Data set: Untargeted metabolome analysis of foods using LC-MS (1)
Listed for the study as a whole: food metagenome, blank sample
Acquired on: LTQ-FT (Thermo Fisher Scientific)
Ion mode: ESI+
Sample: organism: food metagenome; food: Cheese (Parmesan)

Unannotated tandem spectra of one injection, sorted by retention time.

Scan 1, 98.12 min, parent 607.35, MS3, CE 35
ions <- data.frame(Mz = c(495.3238, 551.3203),
  relInt = c(32, 100))

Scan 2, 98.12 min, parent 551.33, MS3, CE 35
ions <- data.frame(Mz = c(439.3354, 495.2700),
  relInt = c(3, 100))

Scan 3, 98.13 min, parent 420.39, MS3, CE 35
ions <- data.frame(Mz = c(266.3380, 267.3618, 281.3434),
  relInt = c(100, 23, 2))

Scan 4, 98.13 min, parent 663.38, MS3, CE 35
ions <- data.frame(Mz = c(495.3309, 551.3133, 607.4371),
  relInt = c(8, 55, 100))

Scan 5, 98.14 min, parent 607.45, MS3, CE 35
ions <- data.frame(Mz = c(332.6757, 447.1541, 494.8166, 495.4317, 551.3474),
  relInt = c(2, 2, 3, 54, 100))

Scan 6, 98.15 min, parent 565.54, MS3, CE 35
ions <- data.frame(Mz = c(201.7132, 207.0409, 245.1741, 253.0178, 263.3042, 281.2890, 544.7294),
  relInt = c(29, 19, 100, 100, 24, 61, 21))

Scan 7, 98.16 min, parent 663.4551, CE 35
ions <- data.frame(Mz = c(495.3195, 551.3147, 607.3483),
  relInt = c(6, 49, 100))

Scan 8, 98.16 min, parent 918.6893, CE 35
ions <- data.frame(Mz = c(282.1397, 328.2448, 393.1429, 520.3810, 534.6413, 536.1459, 560.3877, 576.0578, 577.2979, 578.3097, 596.4780, 623.5392, 701.5555, 702.2614, 739.1646, 756.0052, 803.1404, 902.7542),
  relInt = c(18, 11, 10, 8, 18, 10, 16, 10, 39, 44, 9, 12, 29, 25, 12, 12, 10, 100))

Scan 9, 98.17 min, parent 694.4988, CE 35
ions <- data.frame(Mz = c(607.3369, 663.3969, 676.3710),
  relInt = c(7, 100, 3))

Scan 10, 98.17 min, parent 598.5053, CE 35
ions <- data.frame(Mz = c(299.2173, 327.3620, 353.3420, 355.3647, 381.3231, 383.4334, 408.9229, 411.3974, 437.4354, 465.5287, 505.5175, 560.4900, 563.0440, 563.6519, 580.7267, 581.5252),
  relInt = c(69, 29, 6, 10, 17, 3, 3, 13, 80, 100, 1, 1, 2, 2, 5, 29))

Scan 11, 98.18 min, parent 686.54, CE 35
ions <- data.frame(Mz = c(355.2437, 356.3069, 381.3738, 383.3093, 397.2851, 398.2242, 409.3972, 425.4167, 426.4880, 521.6476, 538.3667, 549.5792, 565.6329, 566.5492, 567.5880, 637.4926, 655.0350, 668.0974),
  relInt = c(100, 9, 28, 54, 6, 18, 45, 9, 25, 21, 13, 74, 9, 52, 22, 93, 15, 6))

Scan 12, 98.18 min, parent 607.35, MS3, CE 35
ions <- data.frame(Mz = c(495.3069, 551.3369),
  relInt = c(34, 100))

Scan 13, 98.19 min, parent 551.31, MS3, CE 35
ions <- data.frame(Mz = c(439.2926, 495.3774),
  relInt = c(4, 100))

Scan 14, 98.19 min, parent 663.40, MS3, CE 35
ions <- data.frame(Mz = c(495.3798, 551.3222, 607.3423),
  relInt = c(5, 53, 100))

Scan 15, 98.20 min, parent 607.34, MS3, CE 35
ions <- data.frame(Mz = c(247.2687, 495.4547, 551.2767, 593.5600),
  relInt = c(6, 18, 100, 1))

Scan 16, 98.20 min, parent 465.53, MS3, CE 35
ions <- data.frame(Mz = c(134.8452, 151.1886, 153.1203, 154.8533, 163.0849, 175.1672, 181.1877, 182.4195, 201.2000, 209.1285, 237.3746, 246.7988, 256.9991, 265.2736, 293.3193, 307.4562, 321.3335, 420.6672),
  relInt = c(6, 9, 16, 22, 22, 7, 11, 3, 14, 5, 10, 3, 10, 100, 15, 9, 20, 15))

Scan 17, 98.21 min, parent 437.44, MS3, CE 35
ions <- data.frame(Mz = c(149.0329, 151.0100, 154.7625, 165.2173, 173.1914, 227.2761, 247.1569, 265.3336, 363.4695),
  relInt = c(14, 69, 44, 47, 52, 36, 57, 100, 47))

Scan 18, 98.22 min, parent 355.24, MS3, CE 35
ions <- data.frame(Mz = c(109.2343, 110.8368, 211.3365, 349.0525),
  relInt = c(17, 37, 100, 14))

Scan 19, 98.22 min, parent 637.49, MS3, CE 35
ions <- data.frame(Mz = c(211.2415, 355.3100, 381.4534, 383.2781, 409.0161, 409.6448, 411.7799, 437.3079, 521.6302, 549.5129),
  relInt = c(9, 100, 9, 34, 23, 17, 13, 7, 55, 96))

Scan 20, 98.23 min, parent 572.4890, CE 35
ions <- data.frame(Mz = c(299.3018, 327.3234, 355.3964, 383.4312, 411.3821, 423.4885, 439.4100, 467.5316, 554.0965),
  relInt = c(25, 59, 7, 33, 18, 4, 100, 4, 1))

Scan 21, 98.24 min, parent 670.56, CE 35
ions <- data.frame(Mz = c(355.2748, 383.3455, 397.3851, 411.2736, 425.4324, 465.4899, 537.5781, 548.3417, 565.5038, 566.1940, 603.6301, 652.9453),
  relInt = c(23, 14, 32, 4, 25, 2, 24, 1, 100, 1, 1, 51))

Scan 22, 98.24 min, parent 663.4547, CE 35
ions <- data.frame(Mz = c(495.3944, 551.3168, 607.3605),
  relInt = c(6, 50, 100))

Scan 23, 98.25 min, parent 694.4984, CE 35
ions <- data.frame(Mz = c(607.4689, 663.4008, 676.4018),
  relInt = c(8, 100, 3))

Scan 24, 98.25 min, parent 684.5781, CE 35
ions <- data.frame(Mz = c(263.2745, 355.4003, 383.2925, 385.4462, 397.3817, 411.4241, 425.4089, 437.6925, 439.5211, 509.1978, 537.6406, 543.6198, 545.4218, 565.4847, 596.4126, 597.1286, 666.1852, 667.2319),
  relInt = c(2, 32, 12, 2, 31, 6, 28, 3, 3, 4, 17, 5, 2, 100, 4, 2, 3, 4))

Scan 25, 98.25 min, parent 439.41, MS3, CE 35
ions <- data.frame(Mz = c(126.8688, 137.0121, 150.8962, 154.9594, 156.8224, 182.9910, 193.0665, 210.4952, 211.1686, 221.2959, 239.0610, 285.0074, 342.7767),
  relInt = c(11, 31, 2, 100, 4, 24, 10, 16, 86, 5, 17, 3, 20))

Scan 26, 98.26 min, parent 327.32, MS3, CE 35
ions <- data.frame(Mz = c(95.1017, 97.0984, 98.9392, 136.9583, 154.9723, 183.1238, 245.6150),
  relInt = c(7, 3, 12, 6, 100, 9, 3))

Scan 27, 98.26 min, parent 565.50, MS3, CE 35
ions <- data.frame(Mz = c(149.7008, 196.9009, 225.1583, 235.3597, 245.0662, 253.3417, 263.1984, 271.0527, 281.5259),
  relInt = c(9, 23, 41, 53, 100, 47, 97, 16, 61))

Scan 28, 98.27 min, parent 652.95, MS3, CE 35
ions <- data.frame(Mz = c(270.8729, 411.8699, 472.4473, 634.3671),
  relInt = c(100, 15, 13, 31))

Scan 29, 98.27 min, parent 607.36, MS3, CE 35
ions <- data.frame(Mz = c(495.3800, 551.4094),
  relInt = c(29, 100))

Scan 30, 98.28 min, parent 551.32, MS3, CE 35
ions <- data.frame(Mz = c(439.5316, 495.3528, 496.1052),
  relInt = c(2, 100, 1))

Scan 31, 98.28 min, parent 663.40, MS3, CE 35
ions <- data.frame(Mz = c(495.3424, 551.2955, 607.3685),
  relInt = c(6, 51, 100))

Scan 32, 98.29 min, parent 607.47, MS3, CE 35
ions <- data.frame(Mz = c(495.4649, 551.3741),
  relInt = c(20, 100))

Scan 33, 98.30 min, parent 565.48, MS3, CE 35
ions <- data.frame(Mz = c(183.1662, 193.2816, 217.3162, 221.2695, 245.4270, 253.1837, 263.4350, 271.1460, 281.1559),
  relInt = c(10, 17, 27, 13, 31, 72, 100, 17, 60))

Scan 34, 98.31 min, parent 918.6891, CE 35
ions <- data.frame(Mz = c(517.6163, 551.6110, 558.5982, 569.6017, 576.4869, 577.4361, 581.0237, 594.3228, 597.1232, 722.6976, 738.6146, 745.6488, 748.5428, 821.7078, 859.1983, 873.8969, 899.1608, 900.6469),
  relInt = c(2, 6, 3, 3, 41, 2, 2, 9, 2, 2, 4, 2, 1, 3, 3, 2, 3, 100))

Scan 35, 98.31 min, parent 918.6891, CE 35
ions <- data.frame(Mz = c(489.3768, 558.3661, 576.5077, 577.5067, 594.1655, 595.5479, 635.7060, 719.6642, 756.1987, 775.4774, 791.7408, 822.6586, 900.5636, 901.6102),
  relInt = c(2, 4, 24, 6, 12, 2, 1, 1, 2, 8, 3, 3, 100, 11))

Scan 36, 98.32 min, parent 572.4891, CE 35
ions <- data.frame(Mz = c(299.2696, 327.3075, 355.3440, 383.3564, 411.5037, 423.4225, 439.4164, 467.3448, 554.4525),
  relInt = c(24, 53, 8, 23, 15, 4, 100, 2, 2))

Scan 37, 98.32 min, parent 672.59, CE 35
ions <- data.frame(Mz = c(384.7039, 398.4261, 399.4134, 409.9046, 426.5084, 473.4489, 507.5786, 522.9543, 538.3124, 566.4440, 567.5757, 568.2302, 584.1979, 637.4648, 652.7065, 653.5246, 654.3768, 655.4395),
  relInt = c(14, 14, 30, 8, 16, 11, 10, 14, 12, 54, 60, 23, 11, 18, 11, 12, 51, 100))

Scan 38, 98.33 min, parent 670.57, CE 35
ions <- data.frame(Mz = c(253.2143, 355.3621, 383.4476, 399.1693, 411.4222, 425.4089, 465.6982, 469.4980, 537.5127, 553.3380, 565.5485, 647.3216, 650.4818, 652.8804, 653.5292),
  relInt = c(3, 37, 10, 1, 4, 35, 1, 2, 23, 1, 100, 2, 2, 48, 17))

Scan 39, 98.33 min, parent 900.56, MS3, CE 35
ions <- data.frame(Mz = c(323.7807, 450.7567, 537.3268, 558.2830, 678.1271, 738.8104),
  relInt = c(100, 35, 40, 72, 92, 23))

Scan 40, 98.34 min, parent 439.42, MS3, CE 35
ions <- data.frame(Mz = c(126.9498, 154.9680, 183.1319, 211.2136, 221.1561, 239.1867, 357.1585),
  relInt = c(20, 65, 6, 100, 5, 4, 5))

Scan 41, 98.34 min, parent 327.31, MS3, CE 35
ions <- data.frame(Mz = c(95.0321, 98.2752, 98.9657, 120.6606, 137.0622, 155.0092, 172.6673),
  relInt = c(7, 5, 21, 8, 6, 100, 2))

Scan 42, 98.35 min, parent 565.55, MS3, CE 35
ions <- data.frame(Mz = c(165.0583, 179.2591, 207.4741, 217.4390, 225.4198, 245.2225, 252.6198, 253.2394, 263.3103, 281.0750, 293.9268, 299.0428, 417.1237, 522.7783),
  relInt = c(19, 62, 26, 8, 9, 100, 35, 71, 24, 89, 12, 46, 16, 8))

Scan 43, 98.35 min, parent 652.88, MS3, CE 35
ions <- data.frame(Mz = c(231.0467),
  relInt = c(100))

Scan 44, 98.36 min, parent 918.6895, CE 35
ions <- data.frame(Mz = c(340.3286, 473.3267, 535.5749, 546.9548, 551.7847, 558.7859, 576.4754, 577.9598, 579.7440, 594.4598, 627.8212, 673.3490, 738.7800, 755.9384, 842.4964, 855.5234, 900.1107, 900.7687),
  relInt = c(2, 2, 2, 1, 4, 2, 64, 2, 2, 8, 2, 2, 7, 2, 1, 2, 12, 100))

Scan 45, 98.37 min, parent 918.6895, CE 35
ions <- data.frame(Mz = c(386.4540, 432.5298, 552.6437, 577.6071, 595.5594, 604.1158, 606.5381, 740.0099, 901.4485),
  relInt = c(5, 3, 12, 26, 2, 4, 3, 2, 100))

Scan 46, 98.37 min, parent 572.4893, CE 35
ions <- data.frame(Mz = c(299.2311, 327.3550, 355.3688, 383.3346, 411.4458, 439.4878, 467.4647),
  relInt = c(25, 59, 7, 28, 16, 100, 3))

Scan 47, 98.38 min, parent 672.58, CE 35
ions <- data.frame(Mz = c(347.1833, 355.3215, 357.4358, 384.3845, 398.0916, 398.8257, 421.1710, 467.4823, 539.6277, 551.5670, 566.8964, 567.6566, 568.2940, 581.5842, 626.7880, 637.2654, 654.3568, 655.2032),
  relInt = c(7, 20, 11, 18, 11, 15, 7, 12, 16, 6, 19, 100, 23, 14, 6, 12, 52, 93))

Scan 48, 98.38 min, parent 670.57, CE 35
ions <- data.frame(Mz = c(299.3627, 355.3392, 383.2421, 383.8783, 395.4732, 397.3619, 411.2280, 425.3681, 465.5131, 505.1120, 509.4922, 537.6203, 565.4744, 566.1077, 642.9697, 652.5671, 653.2119, 653.8649),
  relInt = c(2, 28, 13, 1, 1, 39, 2, 17, 3, 1, 3, 24, 100, 2, 1, 23, 21, 1))

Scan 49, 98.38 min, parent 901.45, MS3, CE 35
ions <- data.frame(Mz = c(340.8762, 364.8804, 561.6867, 576.1239, 576.8082, 577.6083, 692.3087, 738.9719, 739.6562, 760.6832, 813.0231),
  relInt = c(15, 8, 78, 33, 100, 43, 27, 34, 13, 20, 46))

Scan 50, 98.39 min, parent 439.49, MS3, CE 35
ions <- data.frame(Mz = c(116.2011, 127.0674, 136.8768, 151.2513, 154.8990, 165.3210, 183.0683, 204.5900, 211.0676, 221.3270, 239.2462, 266.9869),
  relInt = c(2, 14, 20, 12, 34, 8, 2, 4, 100, 9, 10, 5))

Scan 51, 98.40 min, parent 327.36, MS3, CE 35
ions <- data.frame(Mz = c(98.9859, 136.9987, 154.8937, 269.8987),
  relInt = c(7, 2, 100, 7))

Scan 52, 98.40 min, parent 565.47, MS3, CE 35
ions <- data.frame(Mz = c(161.1811, 175.0634, 181.1337, 217.3471, 235.2916, 245.4480, 253.2376, 270.5370, 271.1404, 281.2584, 355.7573),
  relInt = c(11, 10, 37, 12, 10, 39, 17, 39, 21, 100, 21))

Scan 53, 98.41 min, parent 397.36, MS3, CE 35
ions <- data.frame(Mz = c(121.1667, 134.9291, 151.0830, 161.0507, 189.1139, 217.1449, 224.9598, 235.2251, 253.1460, 361.2169),
  relInt = c(7, 4, 14, 29, 16, 19, 37, 3, 100, 6))

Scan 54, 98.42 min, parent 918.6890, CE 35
ions <- data.frame(Mz = c(265.3162, 314.8514, 473.1937, 551.5758, 576.5676, 580.7278, 594.2678, 605.7442, 683.5200, 687.8334, 738.0139, 738.6301, 842.5888, 849.3668, 900.6999),
  relInt = c(1, 1, 2, 1, 54, 2, 14, 1, 2, 5, 2, 6, 2, 1, 100))

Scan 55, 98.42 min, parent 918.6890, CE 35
ions <- data.frame(Mz = c(329.7546, 348.8097, 576.5345, 577.4077, 591.9199, 595.6071, 738.5184, 831.8181, 900.6474, 901.6915),
  relInt = c(18, 7, 66, 13, 4, 16, 12, 10, 54, 100))

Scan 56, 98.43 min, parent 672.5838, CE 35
ions <- data.frame(Mz = c(355.2928, 356.4409, 397.2577, 419.3106, 426.4208, 507.0503, 510.0892, 523.3588, 538.8761, 539.4763, 551.2101, 565.6658, 566.4622, 567.5468, 568.4396, 605.6043, 653.8597, 655.2372),
  relInt = c(14, 17, 11, 6, 16, 7, 7, 12, 15, 14, 8, 10, 46, 66, 15, 12, 24, 100))

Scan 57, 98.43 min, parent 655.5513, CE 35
ions <- data.frame(Mz = c(214.8444, 235.0324, 266.3063, 285.1025, 287.3021, 341.1364, 356.2014, 373.3500, 426.4776, 454.8010, 461.0612, 525.6326, 551.1143, 553.7010, 592.4483, 595.2860, 606.8387, 637.3569),
  relInt = c(43, 25, 28, 22, 34, 22, 22, 24, 29, 21, 25, 42, 39, 25, 62, 50, 21, 100))

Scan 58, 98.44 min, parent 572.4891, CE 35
ions <- data.frame(Mz = c(299.2764, 300.3401, 327.2444, 328.2876, 383.3254, 384.3707, 411.3917, 412.3807, 424.6563, 439.4231, 440.4865, 467.4858, 468.5513),
  relInt = c(31, 7, 72, 15, 29, 10, 25, 7, 2, 100, 40, 3, 3))

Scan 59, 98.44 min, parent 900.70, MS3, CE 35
ions <- data.frame(Mz = c(264.4091, 340.7254, 352.6901, 558.4548, 576.7576, 738.5965, 867.7059, 882.6875),
  relInt = c(9, 5, 11, 22, 100, 30, 14, 25))

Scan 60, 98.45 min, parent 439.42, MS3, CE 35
ions <- data.frame(Mz = c(127.2121, 137.0234, 150.8495, 154.9279, 211.3723, 220.7844),
  relInt = c(23, 91, 20, 100, 44, 67))

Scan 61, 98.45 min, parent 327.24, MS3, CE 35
ions <- data.frame(Mz = c(95.0204, 98.9412, 137.1537, 155.0349, 182.9130, 211.1802),
  relInt = c(6, 7, 2, 100, 17, 1))

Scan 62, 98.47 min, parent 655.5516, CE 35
ions <- data.frame(Mz = c(189.1616, 237.2044, 322.2096, 372.8478, 402.1274, 440.2374, 449.3609, 467.4619, 478.5161, 493.3870, 504.4536, 541.6578, 567.5051, 597.1746, 606.5988, 611.9150, 637.4871, 638.1446),
  relInt = c(11, 9, 17, 12, 9, 48, 11, 21, 15, 12, 12, 14, 10, 10, 19, 10, 100, 10))

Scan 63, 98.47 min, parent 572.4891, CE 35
ions <- data.frame(Mz = c(299.2335, 300.2430, 327.2917, 328.2750, 355.3316, 356.4065, 383.3365, 384.3356, 411.3639, 412.4946, 423.4251, 439.4194, 440.5336, 467.3749, 468.4983),
  relInt = c(28, 4, 59, 10, 6, 2, 29, 7, 17, 4, 3, 100, 25, 4, 1))

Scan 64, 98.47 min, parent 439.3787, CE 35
ions <- data.frame(Mz = c(137.0425, 154.9524, 183.0600, 193.0910, 211.1397, 221.1072, 239.2596, 284.2745, 285.3092, 308.1581, 327.1723, 369.1394, 383.2433, 396.4016, 419.7565, 420.3647, 421.3023, 422.3046),
  relInt = c(23, 59, 5, 7, 52, 5, 24, 48, 11, 6, 16, 6, 65, 7, 13, 88, 100, 5))

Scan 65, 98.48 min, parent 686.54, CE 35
ions <- data.frame(Mz = c(355.2731, 356.3472, 383.3371, 384.3726, 397.4019, 409.3785, 411.3006, 425.4455, 426.4725, 521.5615, 538.5283, 539.6965, 549.5615, 565.9507, 566.6871, 567.7253, 637.4359, 654.7133),
  relInt = c(100, 8, 35, 14, 15, 31, 8, 13, 10, 12, 12, 8, 77, 18, 79, 23, 54, 7))

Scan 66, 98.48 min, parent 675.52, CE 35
ions <- data.frame(Mz = c(293.2723, 321.3476, 333.1599, 355.4317, 419.3333, 447.4117, 448.3965, 475.9442, 503.5696, 531.3081, 559.5850, 560.5650, 565.7198, 587.5712, 588.6016, 638.4705, 657.3457, 658.6127),
  relInt = c(23, 24, 1, 2, 25, 30, 2, 1, 2, 2, 14, 2, 4, 100, 2, 1, 14, 2))

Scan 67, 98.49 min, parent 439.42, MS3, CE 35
ions <- data.frame(Mz = c(127.0184, 137.1018, 155.0032, 155.8411, 165.1589, 183.0318, 193.2433, 211.0904, 239.2043),
  relInt = c(3, 7, 100, 3, 11, 8, 18, 99, 54))

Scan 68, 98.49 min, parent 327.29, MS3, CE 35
ions <- data.frame(Mz = c(98.8963, 137.0959, 155.0262, 218.3963),
  relInt = c(14, 16, 100, 5))

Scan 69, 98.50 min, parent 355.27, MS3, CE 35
ions <- data.frame(Mz = c(108.8857, 111.3622, 210.9204, 211.5744, 229.3777, 284.9732, 347.1884),
  relInt = c(12, 5, 100, 17, 9, 13, 7))

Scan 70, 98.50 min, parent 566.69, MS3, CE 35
ions <- data.frame(Mz = c(217.3670, 236.1154, 245.1948, 253.1049, 263.8384, 281.2853, 282.3868),
  relInt = c(40, 8, 35, 100, 46, 27, 37))

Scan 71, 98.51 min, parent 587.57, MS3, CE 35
ions <- data.frame(Mz = c(265.3035, 321.5512, 322.3945, 333.1721, 361.1896, 513.6401, 531.5469),
  relInt = c(12, 35, 19, 100, 91, 32, 63))

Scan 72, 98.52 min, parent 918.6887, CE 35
ions <- data.frame(Mz = c(395.1947, 522.1975, 576.5980, 577.6237, 578.6993, 637.9364, 665.5664, 668.3820, 682.6917, 692.5963, 710.2225, 740.2507, 781.4565, 832.8737, 866.7357, 870.8149, 902.6675),
  relInt = c(7, 16, 11, 25, 41, 7, 5, 9, 6, 17, 8, 4, 6, 15, 8, 7, 100))

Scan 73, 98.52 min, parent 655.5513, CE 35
ions <- data.frame(Mz = c(233.1255, 350.4091, 354.7692, 397.4192, 417.2684, 444.6793, 465.8215, 467.7222, 471.5456, 514.6645, 536.5041, 551.2431, 553.6946, 567.3454, 606.2766, 610.4324, 636.6832, 637.3275),
  relInt = c(12, 15, 14, 12, 15, 10, 13, 11, 18, 10, 12, 19, 15, 11, 11, 13, 24, 100))

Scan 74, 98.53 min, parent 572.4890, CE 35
ions <- data.frame(Mz = c(299.3326, 300.3377, 327.2484, 328.3857, 355.3056, 383.3103, 384.4509, 411.4396, 412.4473, 424.3470, 439.4662, 440.5239, 467.3961),
  relInt = c(31, 4, 63, 17, 7, 32, 11, 20, 5, 2, 100, 41, 2))
